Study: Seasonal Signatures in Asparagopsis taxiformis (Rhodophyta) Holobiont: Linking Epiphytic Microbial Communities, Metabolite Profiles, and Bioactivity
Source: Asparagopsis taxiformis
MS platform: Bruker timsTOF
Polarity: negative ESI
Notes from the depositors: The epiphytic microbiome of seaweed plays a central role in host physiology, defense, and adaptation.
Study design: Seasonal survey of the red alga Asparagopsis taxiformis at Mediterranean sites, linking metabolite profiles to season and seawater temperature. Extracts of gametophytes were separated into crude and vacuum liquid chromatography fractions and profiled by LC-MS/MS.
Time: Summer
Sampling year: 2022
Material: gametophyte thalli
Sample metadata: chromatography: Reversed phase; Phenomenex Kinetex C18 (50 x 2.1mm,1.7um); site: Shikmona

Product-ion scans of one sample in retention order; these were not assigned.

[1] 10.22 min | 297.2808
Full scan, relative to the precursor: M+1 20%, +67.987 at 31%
297.2802: 100 / 221.0683: 74

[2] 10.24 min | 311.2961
311.2952: 100 / 170.8378: 5

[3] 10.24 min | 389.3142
329.2908: 100

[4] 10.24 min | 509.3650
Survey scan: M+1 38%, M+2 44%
126.9053: 100 / 433.2589: 70

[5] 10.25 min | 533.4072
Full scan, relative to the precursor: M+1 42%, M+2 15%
473.3848: 100 / 474.3882: 31 / 475.3844: 9 / 126.9050: 8 / 459.3392: 2 / 473.3416: 1

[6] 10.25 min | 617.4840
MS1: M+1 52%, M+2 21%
363.1852: 100 / 531.3725: 79 / 601.4524: 78 / 617.4781: 43 / 602.4515: 37 / 364.1837: 34 / 532.3722: 27 / 126.9047: 27 / 603.4481: 18 / 283.2692: 12

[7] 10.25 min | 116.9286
116.9281: 100 / 100.9261: 46

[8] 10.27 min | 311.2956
311.2956: 100 / 310.2822: 7

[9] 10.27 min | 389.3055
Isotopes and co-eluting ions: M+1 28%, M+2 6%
389.3073: 100 / 329.2867: 46

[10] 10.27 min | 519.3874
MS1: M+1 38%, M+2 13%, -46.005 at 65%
473.3850: 100 / 474.3853: 59 / 475.3884: 9 / 126.9042: 6

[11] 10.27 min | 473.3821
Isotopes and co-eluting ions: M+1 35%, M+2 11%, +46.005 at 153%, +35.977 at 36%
473.3839: 100 / 219.0844: 17 / 457.3553: 13 / 312.2988: 13 / 388.2715: 9

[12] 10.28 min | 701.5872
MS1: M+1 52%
641.5727: 100 / 642.5761: 48 / 643.5758: 11 / 312.2915: 8 / 126.9053: 2 / 313.2978: 2 / 516.2872: 1 / 644.5788: 1 / 476.2796: 1

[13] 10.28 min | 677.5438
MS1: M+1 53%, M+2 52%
126.9051: 100 / 198.8384: 9 / 617.4706: 9 / 116.9281: 9

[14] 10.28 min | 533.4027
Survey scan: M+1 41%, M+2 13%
473.3846: 100 / 474.3865: 33 / 475.3833: 10 / 126.9051: 5 / 457.3543: 3 / 474.3404: 2 / 473.3516: 1 / 476.3787: 1 / 418.0983: 1 / 219.0893: 1

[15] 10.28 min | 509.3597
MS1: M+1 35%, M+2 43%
126.9050: 100 / 363.1817: 100

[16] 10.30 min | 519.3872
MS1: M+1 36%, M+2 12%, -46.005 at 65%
473.3850: 100 / 474.3883: 35 / 475.3907: 12 / 467.2293: 6 / 387.2772: 5

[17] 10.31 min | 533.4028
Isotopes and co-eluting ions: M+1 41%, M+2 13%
473.3842: 100 / 474.3871: 39 / 475.3823: 10 / 126.9052: 2 / 473.4324: 1 / 219.0893: 1 / 473.9005: 1 / 474.0377: 1 / 476.3848: 1

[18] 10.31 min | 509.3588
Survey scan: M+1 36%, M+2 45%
126.9046: 100

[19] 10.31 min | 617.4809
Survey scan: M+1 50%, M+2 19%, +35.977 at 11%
363.1857: 100 / 601.4506: 69 / 531.3708: 66 / 617.4819: 44 / 602.4539: 35 / 532.3765: 34 / 126.9052: 23 / 533.3762: 17 / 364.1902: 13 / 603.4573: 11

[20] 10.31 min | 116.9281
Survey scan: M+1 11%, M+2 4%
116.9289: 100 / 100.9262: 43

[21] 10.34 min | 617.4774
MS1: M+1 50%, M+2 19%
531.3742: 100 / 601.4510: 59 / 602.4525: 44 / 617.4824: 43 / 363.1852: 41 / 532.3721: 31 / 364.1863: 29 / 603.4553: 22 / 126.9055: 21 / 533.3708: 21

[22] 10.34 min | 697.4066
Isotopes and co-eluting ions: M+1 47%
126.9034: 100 / 621.3944: 81 / 312.2931: 50 / 617.1898: 46 / 638.3747: 39

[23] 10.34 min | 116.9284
116.9287: 100 / 100.9259: 38

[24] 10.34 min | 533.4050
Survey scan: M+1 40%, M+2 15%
473.3855: 100 / 474.3878: 41 / 475.3836: 7 / 387.2744: 3 / 219.0883: 1 / 474.4234: 1 / 126.9033: 1 / 473.3441: 1 / 229.0472: 1 / 473.2870: 1

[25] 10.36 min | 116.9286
116.9282: 100 / 100.9256: 20

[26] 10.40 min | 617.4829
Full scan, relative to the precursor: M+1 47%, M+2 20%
601.4513: 100 / 531.3729: 85 / 363.1844: 73 / 532.3768: 51 / 602.4553: 39 / 364.1892: 25 / 617.4869: 17 / 126.9052: 14 / 603.4518: 14 / 533.3878: 11

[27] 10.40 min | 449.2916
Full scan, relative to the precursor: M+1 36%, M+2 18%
363.1862: 100 / 433.2652: 51 / 364.1866: 23 / 434.2663: 17 / 435.2690: 9 / 365.1870: 8 / 139.0732: 6

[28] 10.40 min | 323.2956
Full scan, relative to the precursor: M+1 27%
323.2951: 100

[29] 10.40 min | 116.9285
116.9291: 100 / 100.9262: 49

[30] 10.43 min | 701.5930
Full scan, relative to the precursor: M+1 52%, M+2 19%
641.5731: 100 / 642.5762: 40 / 643.5762: 9 / 312.2921: 3 / 476.2754: 1 / 313.2962: 1 / 644.5835: 1

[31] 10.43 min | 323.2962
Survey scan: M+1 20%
323.2957: 100 / 227.2028: 30

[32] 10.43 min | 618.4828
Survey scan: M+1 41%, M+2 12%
363.1862: 100 / 601.4514: 99 / 531.3729: 63 / 602.4532: 53 / 364.1856: 46 / 532.3788: 39 / 603.4506: 29 / 618.4837: 25 / 533.3708: 23 / 365.1815: 18

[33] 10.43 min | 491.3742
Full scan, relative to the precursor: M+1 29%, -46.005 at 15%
156.9572: 100

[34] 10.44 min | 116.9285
116.9284: 100 / 100.9262: 33

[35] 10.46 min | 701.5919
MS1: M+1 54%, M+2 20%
641.5726: 100 / 642.5762: 54 / 643.5750: 16 / 312.2926: 5 / 126.9057: 3 / 642.6509: 2 / 644.5714: 1

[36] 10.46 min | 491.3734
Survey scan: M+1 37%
137.0604: 100 / 104.5020: 50

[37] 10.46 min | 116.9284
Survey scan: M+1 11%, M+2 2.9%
116.9287: 100 / 100.9258: 41

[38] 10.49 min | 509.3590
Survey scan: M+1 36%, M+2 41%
126.9017: 100 / 171.1023: 85 / 312.1327: 85

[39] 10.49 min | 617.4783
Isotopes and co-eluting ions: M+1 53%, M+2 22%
363.1858: 100 / 601.4504: 93 / 531.3726: 83 / 602.4536: 49 / 617.4851: 44 / 364.1880: 38 / 532.3742: 36 / 126.9035: 24 / 365.1840: 11 / 284.2683: 11

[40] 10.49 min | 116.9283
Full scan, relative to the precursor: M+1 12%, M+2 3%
116.9288: 100 / 100.9259: 45

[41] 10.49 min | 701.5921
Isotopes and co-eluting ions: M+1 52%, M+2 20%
641.5723: 100 / 642.5751: 44 / 643.5760: 15 / 312.2918: 4 / 641.5248: 2 / 126.9044: 2 / 313.2946: 1 / 699.4221: 1

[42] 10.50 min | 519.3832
473.3835: 100 / 474.3853: 40 / 475.3896: 19

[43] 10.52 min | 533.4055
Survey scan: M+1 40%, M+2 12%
473.3852: 100 / 474.3885: 37 / 475.3904: 7 / 387.2769: 2 / 457.3502: 1 / 474.0613: 1 / 126.9041: 1

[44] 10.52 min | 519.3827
473.3856: 100 / 474.3891: 37 / 475.3908: 8 / 126.9062: 5 / 140.9393: 4

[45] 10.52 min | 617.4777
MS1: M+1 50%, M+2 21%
363.1846: 100 / 531.3727: 80 / 601.4505: 71 / 602.4562: 51 / 617.4805: 40 / 532.3754: 39 / 364.1862: 34 / 603.4499: 9 / 533.3782: 9 / 126.9053: 9

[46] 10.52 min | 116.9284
116.9291: 100 / 100.9260: 35

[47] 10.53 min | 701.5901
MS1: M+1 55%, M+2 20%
641.5724: 100 / 642.5746: 48 / 643.5715: 16 / 312.2916: 4 / 313.2949: 2 / 126.9056: 1 / 644.5789: 1 / 476.2737: 1 / 641.6271: 1

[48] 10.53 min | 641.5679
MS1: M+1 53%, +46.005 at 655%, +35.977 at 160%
641.5710: 100 / 126.9050: 33 / 161.1004: 19 / 311.2952: 13 / 255.2281: 11 / 387.2684: 10

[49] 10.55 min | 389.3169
329.2904: 100

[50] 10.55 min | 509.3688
149.0595: 100 / 363.1902: 96

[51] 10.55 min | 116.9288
116.9286: 100 / 100.9261: 31

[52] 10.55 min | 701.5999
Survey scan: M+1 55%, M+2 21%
641.5732: 100 / 642.5755: 50 / 643.5760: 12 / 312.2929: 3 / 126.9063: 2

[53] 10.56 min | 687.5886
641.5729: 100 / 642.5745: 44 / 643.5808: 14 / 134.8951: 8 / 126.9050: 5 / 312.2949: 5 / 357.2826: 4 / 284.2685: 3 / 216.8291: 3

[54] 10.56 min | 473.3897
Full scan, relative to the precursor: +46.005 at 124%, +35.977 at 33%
473.3851: 100 / 126.9050: 69 / 219.0879: 20 / 220.0909: 7 / 387.2836: 6 / 464.5231: 6

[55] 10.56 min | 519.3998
473.3857: 100 / 474.3870: 28 / 475.3908: 11 / 329.2824: 6

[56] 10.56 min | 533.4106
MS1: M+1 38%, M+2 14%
473.3848: 100 / 474.3881: 34 / 475.3809: 7 / 475.3884: 6 / 126.9054: 6 / 457.3543: 2 / 219.0867: 1 / 473.1022: 1

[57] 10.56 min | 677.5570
126.9052: 100 / 407.2690: 15 / 617.4753: 12 / 349.3077: 10

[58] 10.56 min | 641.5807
641.5754: 100 / 126.9052: 54 / 311.2971: 24 / 161.1018: 9 / 309.2798: 9 / 343.1474: 7

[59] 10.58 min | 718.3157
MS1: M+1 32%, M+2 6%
312.2929: 100 / 313.2933: 29 / 126.9055: 19 / 681.6250: 10 / 701.5287: 8 / 701.5531: 8

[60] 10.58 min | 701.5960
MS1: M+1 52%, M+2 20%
641.5740: 100 / 642.5759: 48 / 643.5753: 12 / 312.2903: 2

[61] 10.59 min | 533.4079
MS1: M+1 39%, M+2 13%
473.3848: 100 / 474.3881: 39 / 475.3863: 9 / 126.9057: 2 / 473.5517: 1 / 473.4207: 1

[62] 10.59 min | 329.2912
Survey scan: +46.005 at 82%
329.2876: 100 / 313.2560: 9 / 311.2776: 6 / 283.2665: 3 / 282.2787: 2 / 295.2428: 1

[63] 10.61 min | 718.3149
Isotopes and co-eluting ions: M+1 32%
312.2921: 100 / 313.2958: 17 / 716.5956: 7 / 126.9056: 7 / 284.2990: 5 / 680.6231: 5 / 314.2954: 4

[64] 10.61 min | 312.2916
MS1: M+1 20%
221.0687: 100

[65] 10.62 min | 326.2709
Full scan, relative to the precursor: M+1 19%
325.1814: 100

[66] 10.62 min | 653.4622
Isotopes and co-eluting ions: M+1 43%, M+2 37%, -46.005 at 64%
653.4698: 100 / 255.2325: 50 / 126.9044: 42 / 323.2893: 37 / 112.9868: 32 / 116.9285: 31

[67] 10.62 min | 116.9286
116.9284: 100 / 100.9259: 48

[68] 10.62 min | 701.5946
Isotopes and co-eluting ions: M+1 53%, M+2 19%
641.5729: 100 / 642.5761: 51 / 643.5751: 11 / 126.9052: 2 / 312.2897: 2 / 313.2916: 1

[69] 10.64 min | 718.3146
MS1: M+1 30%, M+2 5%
312.2903: 100 / 313.2949: 20 / 680.6189: 3 / 314.2988: 3 / 322.9963: 3 / 550.3094: 3 / 328.2885: 3 / 126.9052: 3 / 716.6017: 2

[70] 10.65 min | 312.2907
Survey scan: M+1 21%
312.2930: 100 / 126.9048: 89

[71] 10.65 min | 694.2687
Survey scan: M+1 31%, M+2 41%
126.9056: 100

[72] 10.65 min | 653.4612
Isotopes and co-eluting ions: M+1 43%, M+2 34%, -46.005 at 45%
126.9048: 100 / 116.9276: 60 / 112.9852: 58 / 653.4656: 44 / 559.7072: 27 / 255.2336: 25 / 175.0803: 23

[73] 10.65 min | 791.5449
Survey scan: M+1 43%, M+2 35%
791.5453: 100 / 126.9058: 82 / 116.9275: 61

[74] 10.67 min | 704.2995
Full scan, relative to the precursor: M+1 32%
642.5754: 100 / 643.5754: 58 / 641.5760: 22 / 644.5751: 19 / 312.2915: 4 / 702.5446: 2 / 645.5853: 2

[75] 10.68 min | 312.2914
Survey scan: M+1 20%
126.9037: 100 / 312.2936: 93 / 221.0694: 69 / 138.8961: 55

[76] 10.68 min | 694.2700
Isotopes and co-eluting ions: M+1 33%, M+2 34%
126.9059: 100 / 363.1928: 37

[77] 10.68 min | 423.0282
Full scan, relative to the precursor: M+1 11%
365.1687: 100 / 109.0314: 80

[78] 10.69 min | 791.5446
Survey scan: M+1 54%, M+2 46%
791.5436: 100 / 126.9063: 60 / 283.2581: 21 / 116.9276: 20

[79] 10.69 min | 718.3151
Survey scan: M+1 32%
312.2913: 100 / 313.2953: 26 / 701.5386: 3 / 578.2651: 2 / 598.2764: 2 / 514.2759: 2 / 312.9858: 2 / 233.1094: 2 / 485.8765: 2 / 716.6072: 1

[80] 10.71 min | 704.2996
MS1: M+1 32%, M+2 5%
642.5753: 100 / 643.5764: 41 / 641.5721: 18 / 644.5792: 13 / 126.9053: 5 / 312.2937: 4 / 645.5805: 3 / 642.5272: 2 / 313.2902: 2 / 702.5426: 2

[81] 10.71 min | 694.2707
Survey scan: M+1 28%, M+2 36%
116.9281: 100 / 126.9056: 100 / 112.9882: 70

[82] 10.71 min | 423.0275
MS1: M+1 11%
365.1606: 100 / 184.9046: 97

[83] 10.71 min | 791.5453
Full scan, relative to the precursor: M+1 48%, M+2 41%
791.5400: 100 / 126.9045: 77 / 116.9289: 39 / 283.2590: 21 / 491.3130: 21 / 789.6694: 21 / 255.2341: 20

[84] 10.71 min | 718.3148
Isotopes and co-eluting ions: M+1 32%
312.2907: 100 / 313.2961: 16 / 314.2961: 3 / 578.2666: 3 / 126.9057: 2 / 716.5951: 2 / 514.2691: 1 / 598.2491: 1 / 579.2706: 1

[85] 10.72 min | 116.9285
116.9287: 100 / 100.9260: 44

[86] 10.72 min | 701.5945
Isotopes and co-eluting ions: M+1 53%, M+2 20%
641.5734: 100 / 642.5764: 53 / 643.5759: 14 / 312.2919: 3

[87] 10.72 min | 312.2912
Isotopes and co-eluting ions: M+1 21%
312.1721: 100 / 312.2875: 77 / 311.2959: 45

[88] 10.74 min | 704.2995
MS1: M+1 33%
642.5760: 100 / 643.5765: 46 / 641.5719: 24 / 644.5772: 11 / 312.2937: 8 / 126.9043: 3 / 645.5747: 3 / 639.1549: 1 / 329.7473: 1 / 643.4595: 1

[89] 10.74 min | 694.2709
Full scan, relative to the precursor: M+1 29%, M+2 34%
126.9062: 100 / 172.8430: 92 / 218.8286: 92 / 127.0399: 74 / 410.2878: 72

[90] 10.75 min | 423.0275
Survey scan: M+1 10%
365.1701: 100

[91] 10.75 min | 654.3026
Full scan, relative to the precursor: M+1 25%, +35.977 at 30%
162.9827: 100 / 118.9927: 61 / 312.2912: 45 / 112.9855: 26 / 126.9048: 12 / 341.0001: 8 / 163.9877: 7 / 363.1824: 7 / 116.9260: 6

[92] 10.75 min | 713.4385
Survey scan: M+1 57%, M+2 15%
713.4373: 100 / 126.9060: 27 / 681.4054: 20 / 679.4034: 17 / 668.6155: 15 / 649.3961: 10

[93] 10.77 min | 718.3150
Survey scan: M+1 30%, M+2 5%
312.2912: 100 / 313.2936: 21 / 314.2940: 3 / 578.2653: 2 / 534.2776: 2 / 598.2704: 1

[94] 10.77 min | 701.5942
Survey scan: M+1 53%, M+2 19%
641.5730: 100 / 642.5756: 46 / 643.5778: 13 / 312.2921: 2 / 644.5785: 1 / 642.6205: 1

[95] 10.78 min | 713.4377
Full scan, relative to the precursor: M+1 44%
713.4407: 100 / 126.9037: 15 / 363.1092: 12 / 669.6078: 10 / 505.4871: 9 / 668.6253: 9 / 293.0525: 8

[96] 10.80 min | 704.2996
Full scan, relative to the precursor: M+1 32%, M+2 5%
642.5761: 100 / 643.5781: 37 / 641.5728: 19 / 312.2900: 12 / 644.5790: 12 / 313.2953: 3 / 126.9054: 2 / 645.5787: 2 / 642.6164: 2 / 645.5579: 2

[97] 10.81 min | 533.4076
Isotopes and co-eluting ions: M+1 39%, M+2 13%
473.3857: 100 / 474.3874: 38 / 475.3840: 8 / 219.0855: 3 / 126.9049: 2 / 457.3575: 1

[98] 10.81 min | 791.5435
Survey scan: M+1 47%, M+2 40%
791.5439: 100 / 126.9045: 23 / 255.2313: 20 / 116.9283: 17

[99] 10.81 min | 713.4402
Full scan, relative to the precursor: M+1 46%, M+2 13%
713.4367: 100 / 668.6167: 10

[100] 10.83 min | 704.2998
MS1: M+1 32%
642.5755: 100 / 643.5749: 33 / 641.5754: 12 / 312.2919: 10 / 644.5742: 10 / 126.9052: 3 / 645.5791: 3 / 312.2792: 1 / 641.9255: 1 / 642.4099: 1

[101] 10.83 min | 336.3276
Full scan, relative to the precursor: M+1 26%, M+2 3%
336.3266: 100

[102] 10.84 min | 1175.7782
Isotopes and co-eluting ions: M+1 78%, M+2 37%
1175.7772: 100 / 126.9056: 12

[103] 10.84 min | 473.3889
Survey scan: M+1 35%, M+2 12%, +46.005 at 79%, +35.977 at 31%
473.3861: 100 / 457.3545: 12 / 219.0867: 7 / 387.2807: 6 / 126.9036: 4

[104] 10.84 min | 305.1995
219.0874: 100 / 289.1662: 63 / 305.1996: 39 / 203.0518: 32 / 227.1462: 20 / 220.0830: 19

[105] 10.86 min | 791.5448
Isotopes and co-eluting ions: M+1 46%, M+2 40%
791.5452: 100 / 116.9281: 16 / 126.9052: 9 / 117.9294: 6 / 255.2342: 6 / 711.4382: 6 / 712.4402: 5

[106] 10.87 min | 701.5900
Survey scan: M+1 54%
641.5738: 100 / 642.5767: 49 / 643.5772: 11 / 312.2901: 3 / 642.5201: 1 / 641.6141: 1

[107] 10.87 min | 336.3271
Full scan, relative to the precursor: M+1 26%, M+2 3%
336.3265: 100 / 221.1552: 26

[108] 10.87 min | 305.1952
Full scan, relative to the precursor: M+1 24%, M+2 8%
219.0885: 100 / 289.1670: 79 / 305.1985: 63 / 220.0922: 16 / 281.0305: 15 / 290.1674: 14

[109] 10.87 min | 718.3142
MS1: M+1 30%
312.2910: 100 / 313.2953: 18 / 716.6002: 2 / 578.2675: 2 / 314.2936: 2 / 312.3111: 1 / 514.2747: 1

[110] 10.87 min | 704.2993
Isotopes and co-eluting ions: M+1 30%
642.5757: 100 / 643.5757: 39 / 641.5742: 13 / 644.5770: 8 / 312.2921: 7 / 645.5809: 2 / 642.6110: 2 / 641.5493: 2 / 702.5503: 2 / 313.2866: 2

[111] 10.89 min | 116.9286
116.9284: 100 / 100.9259: 32

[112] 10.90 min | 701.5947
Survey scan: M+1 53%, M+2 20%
641.5725: 100 / 642.5757: 47 / 643.5741: 11 / 312.2936: 2

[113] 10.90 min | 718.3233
312.2909: 100 / 313.2946: 19 / 578.2690: 2 / 314.2961: 2 / 598.2699: 2 / 282.9838: 1 / 716.6006: 1 / 423.0291: 1 / 126.9063: 1

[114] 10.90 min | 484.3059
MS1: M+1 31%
126.9034: 100

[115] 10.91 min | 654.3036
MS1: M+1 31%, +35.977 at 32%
312.2913: 100 / 484.3073: 39 / 313.2935: 25 / 189.0184: 18 / 171.0061: 17 / 162.9822: 8 / 313.2815: 7 / 485.3103: 7 / 168.9829: 6 / 313.2639: 5

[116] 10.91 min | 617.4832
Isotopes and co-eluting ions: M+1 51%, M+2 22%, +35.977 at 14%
363.1871: 100 / 601.4517: 90 / 531.3712: 77 / 602.4543: 42 / 617.4844: 33 / 532.3753: 32 / 364.1913: 18 / 365.1833: 16 / 116.9285: 15 / 533.3680: 12

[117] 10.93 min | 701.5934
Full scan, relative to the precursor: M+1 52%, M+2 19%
641.5729: 100 / 642.5757: 39 / 643.5756: 9 / 312.2904: 2

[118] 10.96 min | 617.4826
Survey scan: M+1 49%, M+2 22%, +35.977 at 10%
363.1848: 100 / 601.4498: 78 / 531.3723: 76 / 617.4850: 39 / 602.4525: 32 / 364.1879: 27 / 532.3759: 22 / 603.4462: 15 / 116.9290: 14 / 365.1823: 12
